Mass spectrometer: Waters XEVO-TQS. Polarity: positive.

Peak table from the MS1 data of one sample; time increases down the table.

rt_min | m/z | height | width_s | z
2.16 | 60.356 | 1.9e7 | 14 | -
2.16 | 147.390 | 1.8e7 | 12 | -
2.16 | 161.992 | 1.5e7 | 63 | -
2.16 | 180.435 | 9.6e6 | 131 | -
2.16 | 145.533 | 8.1e6 | 14 | -
2.16 | 56.001 | 7.3e6 | 20 | -
2.16 | 144.252 | 6.3e6 | 14 | -
2.16 | 55.681 | 6.1e6 | 16 | -
2.16 | 178.193 | 5.7e6 | 14 | -
2.16 | 147.519 | 5.4e6 | 35 | -
2.16 | 180.115 | 5.2e6 | 92 | -
2.16 | 179.858 | 4.5e6 | 84 | -
2.16 | 188.952 | 4.0e6 | 71 | -
2.16 | 270.341 | 3.7e6 | 114 | -
2.16 | 268.484 | 3.4e6 | 22 | -
2.16 | 221.931 | 3.4e6 | 10 | -
2.16 | 150.208 | 3.0e6 | 45 | -
2.16 | 221.803 | 3.0e6 | 8 | -
2.16 | 125.296 | 2.9e6 | 16 | -
2.16 | 110.631 | 2.7e6 | 14 | -
2.16 | 163.464 | 2.7e6 | 22 | -
2.16 | 251.195 | 2.7e6 | 22 | -
2.16 | 58.306 | 2.6e6 | 10 | -
2.19 | 150.336 | 4.5e6 | 20 | -
2.19 | 178.129 | 4.3e6 | 31 | -
2.19 | 150.272 | 3.3e6 | 65 | -
2.19 | 149.760 | 2.8e6 | 20 | -
2.19 | 153.346 | 2.6e6 | 16 | -
2.26 | 140.026 | 9.5e6 | 12 | -
2.26 | 140.090 | 8.5e6 | 16 | -
2.26 | 269.509 | 3.6e6 | 98 | -
2.29 | 140.154 | 1.0e7 | 12 | -
2.29 | 139.577 | 8.5e6 | 12 | -
2.29 | 139.834 | 8.4e6 | 22 | -
2.29 | 279.946 | 3.6e6 | 29 | -
2.29 | 189.144 | 2.8e6 | 18 | -
2.29 | 235.378 | 2.5e6 | 31 | -
2.29 | 200.222 | 2.3e6 | 12 | -
2.36 | 453.467 | 6.1e7 | 6 | -
2.36 | 453.147 | 5.8e7 | 10 | -
2.36 | 453.339 | 5.7e7 | 10 | -
2.36 | 453.275 | 5.6e7 | 6 | -
2.36 | 453.211 | 5.5e7 | 10 | -
2.36 | 453.019 | 5.3e7 | 6 | -
2.36 | 453.531 | 5.2e7 | 6 | -
2.36 | 453.403 | 5.1e7 | 10 | -
2.36 | 453.595 | 4.6e7 | 6 | -
2.36 | 453.083 | 4.5e7 | 6 | -
2.36 | 453.659 | 4.2e7 | 8 | -
2.36 | 452.955 | 4.2e7 | 6 | -
2.36 | 452.891 | 3.6e7 | 6 | -
2.36 | 452.827 | 3.6e7 | 6 | -
2.36 | 453.723 | 3.6e7 | 6 | -
2.36 | 453.787 | 3.2e7 | 6 | -
2.36 | 511.410 | 2.8e7 | 6 | -
2.36 | 453.915 | 2.6e7 | 6 | -
2.36 | 453.851 | 2.5e7 | 8 | -
2.36 | 511.154 | 2.5e7 | 6 | -
2.36 | 511.474 | 2.2e7 | 6 | -
2.36 | 511.667 | 2.2e7 | 6 | -
2.36 | 511.603 | 2.2e7 | 6 | -
2.36 | 453.979 | 2.1e7 | 10 | -
2.36 | 511.026 | 2.1e7 | 6 | -
2.36 | 454.107 | 2.1e7 | 6 | -
2.36 | 511.218 | 2.1e7 | 6 | -
2.36 | 511.539 | 2.0e7 | 6 | -
2.36 | 511.090 | 1.9e7 | 6 | -
2.36 | 510.962 | 1.7e7 | 6 | -
2.36 | 475.364 | 1.7e7 | 6 | -
2.36 | 454.427 | 1.6e7 | 6 | -
2.36 | 510.898 | 1.6e7 | 6 | -
2.36 | 511.731 | 1.6e7 | 6 | -
2.36 | 454.235 | 1.6e7 | 6 | -
2.36 | 454.043 | 1.6e7 | 6 | -
2.36 | 475.108 | 1.6e7 | 6 | -
2.36 | 475.428 | 1.4e7 | 6 | -
2.36 | 454.492 | 1.4e7 | 6 | -
2.36 | 475.492 | 1.3e7 | 6 | -
2.36 | 454.171 | 1.3e7 | 6 | -
2.36 | 475.236 | 1.3e7 | 6 | -
2.36 | 511.923 | 1.3e7 | 6 | -
2.36 | 454.556 | 1.3e7 | 6 | -
2.36 | 475.556 | 1.3e7 | 6 | -
2.36 | 474.980 | 1.2e7 | 6 | -
2.36 | 475.044 | 1.2e7 | 6 | -
2.36 | 511.859 | 1.1e7 | 6 | -
2.36 | 454.620 | 1.1e7 | 6 | -
2.36 | 454.748 | 1.0e7 | 12 | -
2.36 | 475.684 | 1.0e7 | 6 | -
2.36 | 475.748 | 1.0e7 | 6 | -
2.36 | 475.812 | 8.7e6 | 12 | -
2.36 | 476.004 | 5.2e6 | 12 | -
2.36 | 475.940 | 5.0e6 | 12 | -
2.36 | 476.132 | 4.8e6 | 12 | -
2.36 | 476.260 | 4.3e6 | 12 | -
2.40 | 181.972 | 7.2e6 | 20 | -
2.40 | 182.100 | 6.0e6 | 20 | -
2.40 | 144.124 | 4.5e6 | 53 | -
2.40 | 270.405 | 3.5e6 | 59 | -
2.40 | 251.003 | 3.1e6 | 22 | -
2.43 | 145.341 | 4.6e7 | 16 | -
2.43 | 59.011 | 3.3e7 | 16 | -
2.43 | 58.755 | 3.1e7 | 16 | -
2.43 | 58.691 | 2.9e7 | 14 | -
2.43 | 60.228 | 2.4e7 | 14 | -
2.43 | 147.326 | 2.2e7 | 18 | -
2.43 | 60.292 | 2.0e7 | 14 | -
2.43 | 145.469 | 1.9e7 | 14 | -
2.43 | 144.381 | 1.3e7 | 39 | -
2.43 | 147.454 | 9.5e6 | 16 | -
2.43 | 60.420 | 8.7e6 | 18 | -
2.43 | 58.434 | 8.6e6 | 14 | -
2.43 | 181.587 | 8.5e6 | 14 | -
2.43 | 56.001 | 7.8e6 | 16 | -
2.43 | 144.316 | 6.7e6 | 16 | -
2.43 | 182.228 | 6.1e6 | 20 | -
2.43 | 181.780 | 5.6e6 | 24 | -
2.43 | 182.292 | 5.4e6 | 37 | -
2.43 | 182.420 | 5.3e6 | 43 | -
2.43 | 182.484 | 5.2e6 | 18 | -
2.43 | 182.356 | 4.9e6 | 18 | -
2.43 | 179.922 | 4.6e6 | 53 | -
2.43 | 144.188 | 4.2e6 | 33 | -
2.43 | 221.995 | 4.0e6 | 10 | -
2.43 | 60.612 | 3.7e6 | 10 | -
2.43 | 173.775 | 3.1e6 | 20 | -
2.43 | 197.149 | 3.0e6 | 16 | -
2.43 | 157.701 | 2.8e6 | 20 | -
2.43 | 177.809 | 2.6e6 | 20 | -
2.43 | 199.582 | 2.5e6 | 49 | -
2.46 | 58.883 | 3.6e7 | 14 | -
2.46 | 59.139 | 3.5e7 | 16 | -
2.46 | 145.405 | 2.8e7 | 18 | -
2.46 | 59.779 | 2.5e7 | 14 | -
2.46 | 58.627 | 2.4e7 | 14 | -
2.46 | 59.715 | 2.2e7 | 14 | -
2.46 | 161.863 | 1.4e7 | 41 | -
2.46 | 161.735 | 1.2e7 | 22 | -
2.46 | 162.312 | 1.0e7 | 63 | -
2.46 | 56.129 | 8.3e6 | 16 | -
2.46 | 56.321 | 7.0e6 | 20 | -
2.46 | 181.908 | 6.8e6 | 33 | -
2.46 | 146.238 | 6.7e6 | 14 | -
2.46 | 182.164 | 6.6e6 | 31 | -
2.46 | 145.918 | 4.8e6 | 39 | -
2.46 | 181.651 | 4.7e6 | 20 | -
2.46 | 145.661 | 4.2e6 | 18 | -
2.46 | 167.179 | 4.2e6 | 18 | -
2.46 | 166.987 | 4.1e6 | 22 | -
2.46 | 163.464 | 3.1e6 | 27 | -
2.46 | 221.739 | 2.7e6 | 10 | -
2.46 | 174.159 | 2.6e6 | 31 | -
2.46 | 197.085 | 2.6e6 | 24 | -
2.46 | 149.696 | 2.4e6 | 14 | -
2.50 | 59.075 | 3.7e7 | 14 | -
2.50 | 58.819 | 3.3e7 | 16 | -
2.50 | 58.947 | 3.3e7 | 14 | -
2.50 | 59.331 | 3.3e7 | 14 | -
2.50 | 59.203 | 3.2e7 | 14 | -
2.50 | 59.267 | 2.9e7 | 14 | -
2.50 | 59.972 | 2.8e7 | 14 | -
2.50 | 60.100 | 2.6e7 | 14 | -
2.50 | 59.844 | 2.5e7 | 14 | -
2.50 | 59.395 | 2.3e7 | 14 | -
2.50 | 59.651 | 2.2e7 | 14 | -
2.50 | 58.563 | 2.1e7 | 16 | -
2.50 | 60.356 | 1.9e7 | 14 | -
2.50 | 59.523 | 1.6e7 | 14 | -
2.50 | 179.538 | 1.5e7 | 16 | -
2.50 | 58.499 | 1.4e7 | 16 | -
2.50 | 59.459 | 1.3e7 | 14 | -
2.50 | 181.523 | 1.3e7 | 18 | -
2.50 | 55.873 | 8.2e6 | 14 | -
2.50 | 146.366 | 7.4e6 | 18 | -
2.50 | 55.681 | 6.9e6 | 14 | -
2.50 | 225.965 | 6.7e6 | 8 | -
2.50 | 56.257 | 6.6e6 | 16 | -
2.50 | 146.302 | 6.5e6 | 20 | -
2.50 | 226.029 | 5.9e6 | 8 | -
2.50 | 55.552 | 5.7e6 | 12 | -
2.50 | 226.606 | 5.6e6 | 14 | -
2.50 | 58.370 | 5.6e6 | 10 | -
2.50 | 222.251 | 5.3e6 | 10 | -
2.50 | 145.853 | 5.2e6 | 16 | -
2.50 | 226.349 | 5.0e6 | 8 | -
2.50 | 61.188 | 4.6e6 | 22 | -
2.50 | 222.123 | 4.3e6 | 10 | -
2.50 | 222.379 | 3.8e6 | 10 | -
2.50 | 221.867 | 3.3e6 | 10 | -
2.50 | 184.533 | 2.9e6 | 18 | -
2.53 | 178.642 | 3.9e7 | 206 | -
2.53 | 180.691 | 2.9e7 | 220 | -
2.53 | 180.499 | 1.7e7 | 220 | -
2.53 | 179.602 | 1.1e7 | 14 | -
2.53 | 145.533 | 9.8e6 | 16 | -
2.53 | 55.745 | 7.6e6 | 14 | -
2.53 | 55.809 | 7.1e6 | 18 | -
2.53 | 182.036 | 6.4e6 | 18 | -
2.53 | 178.321 | 5.3e6 | 18 | -
2.53 | 55.616 | 5.1e6 | 24 | -
2.53 | 164.297 | 5.1e6 | 47 | -
2.53 | 167.115 | 4.3e6 | 16 | -
2.53 | 269.445 | 3.6e6 | 29 | -
2.53 | 268.420 | 3.5e6 | 43 | -
2.53 | 337.575 | 2.8e6 | 12 | -
2.53 | 147.711 | 2.8e6 | 10 | -
2.57 | 236.403 | 3.3e6 | 77 | -
2.57 | 188.952 | 3.3e6 | 35 | -
2.57 | 233.393 | 3.2e6 | 31 | -
2.57 | 174.223 | 2.9e6 | 12 | -
2.60 | 280.138 | 2.9e6 | 12 | -
2.60 | 267.460 | 2.7e6 | 14 | -
2.63 | 139.962 | 9.7e6 | 12 | -
2.63 | 140.154 | 9.7e6 | 12 | -
2.63 | 140.218 | 7.4e6 | 16 | -
2.63 | 140.410 | 3.3e6 | 12 | -
2.63 | 280.331 | 2.7e6 | 10 | -
2.67 | 139.642 | 7.8e6 | 14 | -
2.67 | 140.346 | 5.4e6 | 12 | -
2.67 | 199.966 | 2.8e6 | 10 | -
2.70 | 183.701 | 2.2e6 | 41 | -
2.70 | 252.860 | 2.1e6 | 22 | -
2.77 | 145.725 | 4.7e6 | 14 | -
2.77 | 61.253 | 3.0e6 | 27 | -
2.77 | 129.075 | 3.0e6 | 90 | -
2.80 | 181.139 | 3.7e7 | 212 | -
2.80 | 59.139 | 3.7e7 | 16 | -
2.80 | 58.947 | 3.6e7 | 16 | -
2.80 | 58.819 | 3.5e7 | 16 | -
2.80 | 181.267 | 3.2e7 | 214 | -
2.80 | 59.908 | 2.8e7 | 16 | -
2.80 | 60.100 | 2.7e7 | 14 | -
2.80 | 59.972 | 2.7e7 | 16 | -
2.80 | 59.651 | 2.2e7 | 16 | -
2.80 | 181.459 | 2.0e7 | 16 | -
2.80 | 58.563 | 1.7e7 | 16 | -
2.80 | 179.538 | 1.6e7 | 16 | -
2.80 | 145.469 | 1.5e7 | 14 | -
2.80 | 58.499 | 1.3e7 | 14 | -
2.80 | 147.454 | 9.8e6 | 12 | -
2.80 | 162.376 | 9.6e6 | 14 | -
2.80 | 55.809 | 8.8e6 | 14 | -
2.80 | 144.316 | 6.6e6 | 16 | -
2.80 | 180.307 | 6.6e6 | 16 | -
2.80 | 163.977 | 6.5e6 | 67 | -
2.80 | 146.366 | 5.8e6 | 18 | -
2.80 | 178.257 | 4.9e6 | 12 | -
2.80 | 181.716 | 4.5e6 | 37 | -
2.80 | 222.507 | 4.5e6 | 10 | -
2.80 | 222.059 | 4.2e6 | 10 | -
2.80 | 184.469 | 3.7e6 | 39 | -
2.80 | 150.400 | 3.5e6 | 73 | -
2.80 | 196.957 | 3.4e6 | 24 | -
2.80 | 157.765 | 3.3e6 | 20 | -
2.80 | 189.400 | 3.3e6 | 18 | -
2.80 | 222.443 | 3.1e6 | 10 | -
2.80 | 221.739 | 3.0e6 | 8 | -
2.80 | 82.900 | 3.0e6 | 10 | -
2.80 | 285.261 | 2.9e6 | 69 | -
2.80 | 83.156 | 2.9e6 | 16 | -
2.80 | 268.484 | 2.8e6 | 80 | -
2.80 | 187.863 | 2.7e6 | 14 | -
2.80 | 174.095 | 2.6e6 | 18 | -
2.80 | 129.267 | 2.5e6 | 14 | -
2.80 | 157.637 | 2.0e6 | 8 | -
2.80 | 164.873 | 2.0e6 | 20 | -
2.84 | 180.819 | 3.7e7 | 206 | -
2.84 | 59.267 | 3.0e7 | 14 | -
2.84 | 181.395 | 2.8e7 | 16 | -
2.84 | 58.627 | 2.6e7 | 14 | -
2.84 | 59.395 | 2.5e7 | 12 | -
2.84 | 161.799 | 1.2e7 | 65 | -
2.84 | 145.533 | 8.8e6 | 12 | -
2.84 | 56.065 | 7.8e6 | 14 | -
2.84 | 55.937 | 6.9e6 | 16 | -
2.84 | 163.785 | 6.8e6 | 86 | -
2.84 | 55.873 | 6.7e6 | 12 | -
2.84 | 180.243 | 6.4e6 | 18 | -
2.84 | 58.434 | 6.4e6 | 10 | -
2.84 | 179.666 | 6.1e6 | 16 | -
2.84 | 180.051 | 6.0e6 | 24 | -
2.84 | 179.794 | 5.7e6 | 12 | -
2.84 | 58.370 | 5.1e6 | 12 | -
2.84 | 221.995 | 4.6e6 | 10 | -
2.84 | 150.144 | 4.3e6 | 86 | -
2.84 | 60.996 | 4.2e6 | 12 | -
2.84 | 199.390 | 4.0e6 | 61 | -
2.84 | 138.617 | 4.0e6 | 18 | -
2.84 | 56.385 | 3.9e6 | 12 | -
2.84 | 182.484 | 3.4e6 | 16 | -
2.84 | 188.375 | 3.4e6 | 18 | -
2.84 | 142.651 | 3.3e6 | 92 | -
2.84 | 144.060 | 3.0e6 | 14 | -
2.84 | 197.021 | 2.8e6 | 12 | -
2.84 | 164.489 | 2.6e6 | 16 | -
2.84 | 157.957 | 2.4e6 | 22 | -
2.84 | 173.711 | 2.4e6 | 18 | -
2.84 | 177.937 | 2.1e6 | 14 | -
2.84 | 239.989 | 2.0e6 | 10 | -
2.84 | 129.907 | 2.0e6 | 24 | -
2.84 | 193.947 | 1.9e6 | 24 | -
2.87 | 59.011 | 3.9e7 | 14 | -
2.87 | 59.075 | 3.8e7 | 16 | -
2.87 | 59.203 | 3.5e7 | 12 | -
2.87 | 59.331 | 3.3e7 | 14 | -
2.87 | 178.578 | 3.1e7 | 210 | -
2.87 | 58.755 | 2.9e7 | 16 | -
2.87 | 60.036 | 2.6e7 | 16 | -
2.87 | 59.844 | 2.4e7 | 14 | -
2.87 | 59.715 | 2.4e7 | 16 | -
2.87 | 178.514 | 2.2e7 | 216 | -
2.87 | 60.356 | 1.7e7 | 14 | -
2.87 | 181.523 | 1.3e7 | 16 | -
2.87 | 59.459 | 1.2e7 | 12 | -
2.87 | 179.602 | 1.0e7 | 12 | -
2.87 | 60.420 | 1.0e7 | 12 | -
2.87 | 56.129 | 9.3e6 | 14 | -
2.87 | 181.587 | 9.1e6 | 16 | -
2.87 | 56.001 | 7.9e6 | 14 | -
2.87 | 180.371 | 6.5e6 | 12 | -
2.87 | 147.519 | 6.0e6 | 14 | -
2.87 | 164.361 | 4.9e6 | 14 | -
2.87 | 55.552 | 4.2e6 | 16 | -
2.87 | 280.203 | 4.0e6 | 100 | -
2.87 | 150.464 | 4.0e6 | 14 | -
2.87 | 198.622 | 3.9e6 | 80 | -
2.87 | 83.220 | 3.7e6 | 14 | -
2.87 | 60.676 | 3.5e6 | 33 | -
2.87 | 222.315 | 3.4e6 | 10 | -
2.87 | 82.836 | 3.3e6 | 8 | -
2.87 | 149.760 | 3.2e6 | 24 | -
2.87 | 178.129 | 3.1e6 | 14 | -
2.87 | 337.511 | 2.8e6 | 14 | -
2.87 | 240.757 | 2.6e6 | 14 | -
2.87 | 147.775 | 2.5e6 | 14 | -
2.87 | 83.348 | 2.3e6 | 8 | -
2.91 | 162.504 | 5.5e6 | 12 | -
2.91 | 55.488 | 3.5e6 | 33 | -
2.91 | 188.311 | 3.3e6 | 29 | -
2.91 | 83.028 | 3.3e6 | 10 | -
2.91 | 188.183 | 3.1e6 | 53 | -
2.91 | 149.696 | 3.0e6 | 14 | -
2.91 | 189.336 | 2.6e6 | 63 | -
2.94 | 196.764 | 2.1e6 | 22 | -
2.97 | 139.577 | 8.5e6 | 12 | -
2.97 | 337.191 | 4.2e6 | 37 | -
2.97 | 200.094 | 3.4e6 | 31 | -
2.97 | 267.396 | 2.3e6 | 10 | -
3.01 | 140.154 | 9.0e6 | 14 | -
3.01 | 140.026 | 8.5e6 | 12 | -
3.01 | 139.898 | 8.4e6 | 12 | -
3.01 | 139.834 | 8.2e6 | 14 | -
3.01 | 139.642 | 8.1e6 | 14 | -
3.01 | 139.706 | 7.3e6 | 12 | -
3.01 | 140.282 | 7.2e6 | 12 | -
3.01 | 139.513 | 6.8e6 | 12 | -
3.01 | 199.646 | 2.5e6 | 8 | -
3.04 | 139.770 | 7.7e6 | 12 | -
3.04 | 250.811 | 1.9e6 | 14 | -
3.08 | 267.460 | 3.3e6 | 55 | -
3.14 | 59.523 | 1.7e7 | 16 | -
3.14 | 56.321 | 7.9e6 | 14 | -
3.14 | 55.873 | 7.1e6 | 16 | -
3.14 | 337.255 | 4.4e6 | 69 | -
3.14 | 161.415 | 4.0e6 | 37 | -
3.14 | 157.829 | 3.3e6 | 49 | -
3.14 | 280.331 | 3.2e6 | 47 | -
3.14 | 60.612 | 3.1e6 | 10 | -
3.14 | 144.124 | 3.1e6 | 10 | -
3.14 | 452.891 | 2.9e6 | 47 | -
3.14 | 285.133 | 2.8e6 | 24 | -
3.14 | 60.548 | 2.7e6 | 10 | -
3.14 | 196.893 | 2.2e6 | 33 | -
3.14 | 204.961 | 2.1e6 | 22 | -
3.18 | 59.075 | 4.1e7 | 14 | -
3.18 | 58.947 | 3.9e7 | 14 | -
3.18 | 58.755 | 3.3e7 | 14 | -
3.18 | 58.691 | 3.0e7 | 16 | -
3.18 | 145.405 | 3.0e7 | 16 | -
3.18 | 58.627 | 2.8e7 | 16 | -
3.18 | 60.292 | 2.0e7 | 14 | -
3.18 | 145.469 | 1.8e7 | 14 | -
3.18 | 59.459 | 1.4e7 | 12 | -
3.18 | 56.001 | 7.7e6 | 14 | -
3.18 | 144.316 | 5.8e6 | 12 | -
3.18 | 221.867 | 5.2e6 | 10 | -
3.18 | 56.385 | 5.1e6 | 10 | -
3.18 | 222.059 | 4.7e6 | 12 | -
3.18 | 142.715 | 3.5e6 | 75 | -
3.18 | 144.188 | 3.4e6 | 12 | -
3.18 | 61.124 | 3.4e6 | 33 | -
3.18 | 60.868 | 3.4e6 | 12 | -
3.18 | 82.900 | 3.3e6 | 10 | -
3.18 | 337.639 | 3.1e6 | 80 | -
3.18 | 128.883 | 3.0e6 | 39 | -
3.18 | 61.253 | 2.5e6 | 14 | -
3.18 | 111.463 | 2.5e6 | 12 | -
3.18 | 128.562 | 2.4e6 | 10 | -
3.18 | 173.775 | 2.2e6 | 29 | -
3.18 | 200.030 | 2.0e6 | 31 | -
